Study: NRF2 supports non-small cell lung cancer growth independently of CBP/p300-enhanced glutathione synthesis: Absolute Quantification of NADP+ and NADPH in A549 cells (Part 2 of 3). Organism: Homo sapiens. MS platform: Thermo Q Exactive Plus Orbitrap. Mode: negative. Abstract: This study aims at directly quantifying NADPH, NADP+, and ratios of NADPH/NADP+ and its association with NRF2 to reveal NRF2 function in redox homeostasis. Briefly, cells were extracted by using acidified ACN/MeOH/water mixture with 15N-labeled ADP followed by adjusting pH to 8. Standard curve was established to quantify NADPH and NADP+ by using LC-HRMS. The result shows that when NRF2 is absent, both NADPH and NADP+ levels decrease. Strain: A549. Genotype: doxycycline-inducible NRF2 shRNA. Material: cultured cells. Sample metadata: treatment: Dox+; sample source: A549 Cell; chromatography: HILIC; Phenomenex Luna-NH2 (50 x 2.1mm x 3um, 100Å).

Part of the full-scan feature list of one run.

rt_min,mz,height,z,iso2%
0.76,60.017,4.6e6,-,-
0.76,79.958,3.1e6,-,-
0.76,61.018,2.6e6,-,-
0.76,271.086,2.0e6,-,-
0.78,79.958,2.6e6,-,-
0.79,154.062,6.7e6,-,-
0.79,156.057,5.0e6,-,-
0.81,141.012,2.6e6,-,-
0.82,154.948,2.0e6,-,-
0.85,154.948,2.4e6,-,-
0.87,156.057,6.1e6,-,-
0.87,131.047,3.5e6,-,-
0.88,60.017,3.8e6,-,-
0.90,60.017,4.1e6,-,-
0.90,61.018,2.9e6,-,-
0.90,175.043,2.2e6,-,-
0.91,60.017,4.5e6,-,-
0.92,158.989,2.7e6,-,-
0.92,141.012,2.3e6,-,-
0.93,89.025,2.5e6,-,-
0.95,141.017,2.8e8,-,-
0.95,156.991,3.5e7,-,-
0.96,61.018,2.9e6,-,-
0.97,61.988,6.4e6,-,-
0.97,65.015,3.3e6,-,-
0.98,61.989,5.9e6,-,-
0.98,141.013,2.1e6,-,-
0.98,195.033,1.5e7,1,5
1.00,89.025,2.4e7,-,-
1.00,154.948,5.0e6,-,-
1.00,175.043,4.2e6,-,-
1.02,172.958,3.2e6,-,-
1.02,186.114,1.2e7,1,1
1.02,200.120,6.9e6,1,-
1.02,154.948,5.0e6,-,-
1.02,174.993,3.1e6,1,-
1.03,172.088,6.7e7,-,-
1.03,89.025,3.5e7,-,-
1.04,156.057,7.6e6,-,-
1.04,89.025,4.9e7,1,-
1.04,214.135,4.4e6,-,-
1.06,89.025,7.8e7,-,-
1.06,128.036,5.3e6,1,-
1.06,60.017,3.2e6,1,-
1.08,65.015,3.9e6,1,-
1.08,171.028,5.4e6,1,2
1.09,89.025,8.6e7,1,1
1.10,173.091,7.3e6,-,-
1.11,127.002,1.9e7,-,-
1.11,116.973,4.1e6,1,34
1.11,248.973,3.6e6,-,-
1.11,142.975,2.4e6,1,8
1.12,192.959,2.1e6,1,31
1.13,92.928,1.4e7,-,-
1.14,110.899,2.1e6,-,-
1.14,187.042,1.8e7,1,1
1.14,202.988,6.1e6,1,1
1.14,186.046,4.5e6,1,28
1.14,134.895,2.1e6,-,-
1.15,94.925,1.6e7,-,-
1.15,146.046,1.1e7,1,1
1.15,330.919,2.8e6,1,39
1.15,112.986,2.3e6,-,-
1.15,128.036,2.6e7,-,-
1.15,218.104,2.1e6,1,-
1.15,252.942,1.9e6,-,-
1.16,92.928,3.5e7,-,-
1.16,195.033,8.7e6,1,5
1.16,188.972,2.1e6,1,-
1.16,208.935,1.3e7,-,-
1.16,210.932,5.1e6,-,-
1.16,232.925,3.5e6,-,-
1.17,108.902,7.7e6,-,-
1.18,94.925,2.3e7,-,-
1.20,94.925,2.7e7,-,-
1.21,92.928,3.9e7,-,-
1.21,110.899,7.7e6,-,-
1.21,96.922,4.7e6,-,-
1.23,108.902,1.0e7,-,-
1.27,94.925,2.5e7,-,-
1.29,89.025,1.1e7,-,-
1.30,92.928,3.3e7,-,-
1.32,135.030,7.3e6,-,-
1.32,146.867,5.3e6,-,-
1.32,144.870,5.2e6,-,-
1.36,210.932,4.7e6,-,-
1.36,154.948,1.9e6,-,-
1.37,232.925,2.8e6,-,-
1.38,195.051,5.0e6,1,1
1.38,165.041,2.6e6,1,-
1.38,198.955,2.4e6,-,-
1.38,252.942,2.0e6,-,-
1.39,135.030,1.4e7,1,1
1.39,258.921,9.8e6,-,-
1.39,330.919,6.0e6,1,39
1.39,130.890,3.7e6,1,37
1.39,149.046,3.5e6,1,-
1.39,128.893,3.2e6,1,1
1.39,257.925,2.4e6,-,-
1.39,208.065,2.1e6,1,33
1.40,192.959,2.8e6,1,32
1.40,116.973,2.3e6,1,38
1.40,94.925,5.1e6,-,-
1.41,200.120,4.1e6,1,-
1.42,127.002,1.5e7,1,1
1.42,214.135,3.1e6,1,1
1.42,142.021,2.7e6,1,-
1.42,65.015,2.5e6,-,-
1.43,141.017,6.4e7,1,1
1.44,156.991,1.0e7,1,-
1.48,154.948,2.3e6,-,-
1.49,181.010,3.0e6,1,-
1.56,154.948,3.4e6,-,-
1.57,102.056,3.4e6,-,-
1.58,132.031,1.7e7,1,1
1.59,146.046,6.8e7,1,1
1.59,168.028,4.2e6,-,-
1.59,128.036,3.0e6,1,-
1.60,102.056,3.9e6,1,-
1.60,228.049,2.1e6,1,2
1.60,154.948,3.5e6,-,-
1.62,244.014,3.7e6,-,-
1.64,141.017,3.6e7,-,-
1.67,154.948,4.2e6,-,-
1.67,82.954,2.5e6,-,-
1.68,60.017,2.5e6,-,-
1.68,132.031,1.3e7,-,-
1.68,128.036,2.5e6,-,-
1.69,154.948,4.9e6,-,-
1.70,82.954,2.8e6,-,-
1.71,61.988,3.1e6,-,-
1.74,61.988,3.3e6,-,-
1.75,154.948,5.1e6,-,-
1.76,82.954,2.9e6,-,-
1.77,142.021,2.8e6,-,-
1.77,156.991,7.2e6,-,-
1.77,60.017,3.0e6,1,-
1.78,141.017,6.7e7,1,1
1.78,154.948,5.8e6,-,-
1.78,60.017,2.9e6,1,-
1.79,127.002,6.8e6,-,-
1.79,156.057,4.7e6,-,-
1.79,223.020,3.1e6,-,-
1.79,82.954,2.8e6,-,-
1.83,142.021,3.0e6,-,-
1.83,61.989,4.2e6,-,-
1.83,61.018,2.6e6,-,-
1.85,61.018,2.6e6,-,-
1.86,61.989,3.9e6,-,-
1.86,142.020,2.9e6,-,-
1.87,142.021,2.8e6,-,-
1.87,61.018,2.7e6,-,-
1.89,82.954,2.7e6,-,-
1.91,217.003,1.1e8,1,-
1.91,299.006,7.6e6,-,-
1.91,61.989,3.5e6,-,-
1.92,174.993,8.8e6,1,-
1.93,202.988,1.2e7,-,-
1.93,154.948,5.6e6,-,-
1.93,61.988,4.0e6,-,-
1.93,220.996,2.6e6,-,-
1.94,82.954,2.8e6,-,-
1.94,61.018,2.7e6,-,-
1.97,154.948,6.2e6,1,-
1.97,374.993,6.0e6,-,-
1.97,82.954,4.0e6,-,-
1.99,154.948,6.6e6,-,-
1.99,61.988,3.9e6,-,-
2.01,142.021,2.4e6,-,-
2.03,61.989,3.7e6,-,-
2.04,61.018,2.4e6,-,-
2.05,61.988,4.1e6,-,-
2.06,154.948,8.0e6,-,-
2.07,82.954,4.3e6,-,-
2.07,61.989,3.7e6,-,-
2.09,175.043,2.1e6,-,-
2.10,242.080,9.8e6,1,-
2.10,142.021,2.3e6,-,-
2.13,306.077,8.0e7,1,4
2.13,328.059,6.5e6,1,-
2.13,60.017,3.1e6,1,-
2.13,168.043,2.7e6,1,-
2.13,404.045,2.7e6,1,-
2.14,272.089,4.5e6,1,-
2.14,175.043,2.2e6,-,-
2.15,61.018,2.8e6,-,-
2.16,154.948,7.9e6,-,-
2.17,175.043,2.2e6,-,-
2.19,142.021,2.2e6,-,-
2.20,142.020,2.5e6,-,-
2.20,61.988,3.5e6,-,-
2.20,175.043,2.1e6,-,-
2.21,82.954,4.2e6,-,-
2.23,154.948,8.6e6,-,-
2.24,201.026,3.2e6,-,-
2.27,154.948,9.1e6,-,-
2.27,82.954,3.5e6,-,-
2.28,142.020,2.4e6,-,-
2.29,82.954,3.8e6,-,-
2.29,60.017,2.2e6,1,-
2.30,61.988,3.7e6,-,-
2.33,154.948,1.0e7,1,-
2.34,141.017,5.1e7,1,-
2.35,82.954,4.0e6,-,-
2.35,127.002,4.0e6,-,-
2.35,61.018,2.5e6,-,-
2.35,61.989,3.6e6,-,-
2.37,61.018,2.6e6,-,-
2.37,61.988,3.8e6,-,-
2.40,154.948,1.1e7,-,-
2.41,82.954,3.8e6,-,-
2.43,141.017,4.9e7,-,-
2.44,142.020,2.2e6,-,-
2.46,61.988,3.9e6,-,-
2.47,82.954,3.5e6,-,-
2.49,82.954,2.3e6,-,-
2.50,61.988,3.6e6,-,-
2.50,156.057,2.4e6,-,-
2.52,82.954,3.7e6,-,-
2.52,142.020,2.2e6,-,-
2.53,61.018,2.6e6,-,-
2.54,154.948,1.2e7,-,-
2.54,127.002,3.6e6,-,-
2.54,142.020,2.1e6,-,-
2.56,61.988,3.4e6,-,-
2.56,60.017,2.6e6,1,-
2.57,61.988,3.3e6,-,-
2.58,154.948,1.3e7,-,-
2.61,154.948,1.3e7,-,-
2.61,61.988,3.3e6,-,-
2.61,142.020,2.1e6,-,-
2.62,61.988,3.3e6,-,-
2.66,82.954,4.1e6,-,-
2.66,142.020,2.1e6,-,-
2.68,61.989,3.4e6,-,-
2.68,60.017,2.6e6,1,-
2.68,61.018,2.6e6,-,-
2.70,61.988,3.4e6,-,-
2.72,154.948,1.3e7,-,-
2.73,60.017,2.2e6,-,-
2.74,61.989,3.3e6,-,-
2.74,154.948,1.4e7,-,-
2.74,142.021,2.1e6,-,-
2.75,127.002,3.1e6,-,-
2.79,141.017,4.5e7,-,-
2.79,127.002,3.3e6,-,-
2.79,60.017,2.5e6,-,-
2.79,61.988,3.1e6,-,-
2.80,61.018,2.5e6,-,-
2.82,154.948,1.4e7,1,-
2.83,82.954,3.3e6,-,-
2.84,61.989,3.0e6,-,-
2.85,60.017,2.2e6,1,-
2.86,154.948,1.5e7,-,-
2.89,61.018,2.2e6,-,-
2.89,141.017,4.6e7,1,-
2.89,61.988,2.9e6,-,-
2.89,60.017,2.4e6,-,-
2.90,82.954,2.6e6,-,-
2.91,61.988,2.7e6,-,-
2.91,61.989,2.5e6,-,-
2.93,142.020,2.0e6,-,-
2.94,61.988,2.7e6,-,-
2.94,61.018,2.5e6,-,-
2.95,154.948,1.5e7,1,-
2.95,127.002,3.0e6,-,-
2.95,82.954,2.7e6,-,-
2.95,60.017,2.4e6,-,-
2.95,61.988,2.7e6,-,-
2.97,232.979,2.6e6,-,-
2.99,82.954,2.9e6,-,-
3.04,154.948,1.7e7,1,7
3.04,232.925,3.0e6,-,-
3.05,210.029,3.6e6,1,1
3.05,78.959,3.0e6,-,-
3.05,175.044,2.4e6,-,-
3.05,60.017,2.1e6,-,-
3.07,142.020,1.9e6,-,-
3.07,188.057,1.9e6,1,-
3.09,174.041,8.0e7,1,1
3.09,133.015,1.5e7,1,-
3.09,130.051,1.9e6,1,-
3.11,606.075,6.3e6,1,5
3.11,161.046,3.7e6,1,1
3.11,61.018,2.6e6,-,-
3.12,142.020,1.9e6,-,-
3.13,147.030,2.5e6,1,-
3.13,71.014,2.0e6,-,-
3.13,60.017,2.6e6,-,-
3.14,71.014,3.2e6,1,-
3.15,133.015,1.5e8,1,1
3.15,115.004,9.4e6,1,1
3.15,117.020,4.1e6,1,1
3.15,89.025,2.0e6,1,1
3.15,60.017,2.7e6,-,-
3.16,565.048,5.1e6,1,4
3.17,96.960,2.0e6,-,-
3.19,129.020,2.7e6,-,-
3.19,101.025,2.0e6,-,-
3.21,145.014,4.9e6,1,1
3.22,129.020,2.7e6,1,-
3.22,101.025,2.3e6,1,-
3.23,61.988,2.1e6,-,-
3.23,142.020,1.9e6,-,-
3.24,96.960,5.5e6,-,-
3.25,61.018,2.3e6,-,-
3.25,154.948,1.6e7,-,-
3.26,61.018,2.2e6,-,-
3.28,154.948,1.7e7,-,-
3.29,60.017,1.9e6,1,-
3.32,61.988,2.0e6,-,-
3.32,61.018,2.4e6,-,-
3.33,172.958,1.3e7,-,-
3.33,232.925,3.7e6,-,-
3.33,232.979,3.1e6,-,-
3.33,142.020,1.9e6,-,-
3.34,96.970,3.2e6,-,-
3.34,127.002,2.7e6,-,-
3.34,165.020,2.1e6,-,-
3.36,78.959,6.5e6,-,-
3.37,165.020,2.6e6,-,-
3.37,141.017,4.0e7,1,-
3.37,78.959,1.5e7,-,-
3.38,96.970,1.6e7,-,-
3.39,165.020,2.9e6,1,-
3.40,96.970,4.2e7,-,-
3.40,145.015,6.7e6,1,1
3.40,101.025,3.4e6,1,-
3.40,78.959,4.7e7,-,-
3.40,252.924,3.3e6,-,-
3.40,60.017,2.4e6,1,-
3.41,78.959,5.8e7,-,-
3.42,78.959,8.9e7,-,-
3.42,96.970,8.0e7,-,-
3.43,112.938,1.9e6,-,-
3.44,78.959,1.1e8,-,-
3.44,60.017,2.9e6,-,-
3.45,96.970,1.0e8,1,-
3.46,194.947,3.7e7,1,2
3.46,176.936,1.2e7,1,1
3.46,292.924,1.1e7,-,-
3.46,216.929,4.6e6,-,-
3.47,78.959,1.1e8,1,1
3.48,96.970,9.8e7,1,-
3.48,178.973,7.7e6,1,-
3.48,254.959,3.8e6,-,-
3.49,174.947,8.3e6,-,-
3.49,196.895,3.4e6,-,-
3.49,334.880,2.3e6,-,-
3.50,236.903,6.3e6,-,-
3.50,96.970,9.3e7,-,-
3.52,78.959,7.8e7,-,-
3.52,96.970,7.0e7,-,-
3.52,254.914,4.3e6,-,-
3.53,314.880,2.5e6,-,-
3.53,234.914,8.3e6,-,-
3.53,312.891,2.2e6,-,-
3.53,294.881,2.1e6,-,-
3.54,252.924,4.9e6,-,-
3.54,82.954,2.0e6,-,-
3.54,145.015,3.3e6,1,1
3.56,60.017,1.9e6,-,-
3.57,78.959,2.2e7,-,-
3.57,154.948,1.4e7,-,-
3.60,154.948,1.7e7,-,-
3.60,78.959,1.6e7,-,-
3.62,61.018,2.2e6,-,-
3.63,141.017,3.7e7,-,-
3.65,61.018,2.2e6,-,-
3.65,127.002,2.4e6,-,-
3.66,78.959,6.5e6,-,-
3.66,272.883,5.2e6,-,-
3.66,99.926,3.2e6,-,-
3.67,194.906,2.1e7,-,-
3.67,154.948,1.5e7,-,-
3.67,78.959,6.7e6,-,-
3.67,195.906,3.5e6,1,3
3.67,176.895,2.4e6,-,-
3.68,116.929,1.0e7,1,1
3.68,60.017,2.2e6,1,-
3.69,61.018,2.2e6,-,-
3.69,60.017,1.9e6,-,-
3.70,78.959,4.5e6,-,-
3.70,154.948,1.6e7,-,-
3.71,78.959,3.9e6,-,-
3.71,61.018,2.2e6,-,-
3.72,60.017,2.1e6,1,-
3.75,60.017,1.9e6,-,-
3.76,78.959,2.9e6,-,-
3.77,154.948,1.7e7,-,-
3.81,78.959,2.3e6,-,-
3.82,303.084,2.6e6,1,2
3.82,78.959,2.1e6,-,-
3.84,154.948,1.7e7,-,-
3.89,154.948,1.8e7,-,-
3.90,191.020,1.7e7,1,1
3.91,60.017,2.1e6,-,-
3.92,61.018,2.2e6,-,-
3.95,61.018,2.1e6,-,-
4.03,60.017,2.0e6,1,-
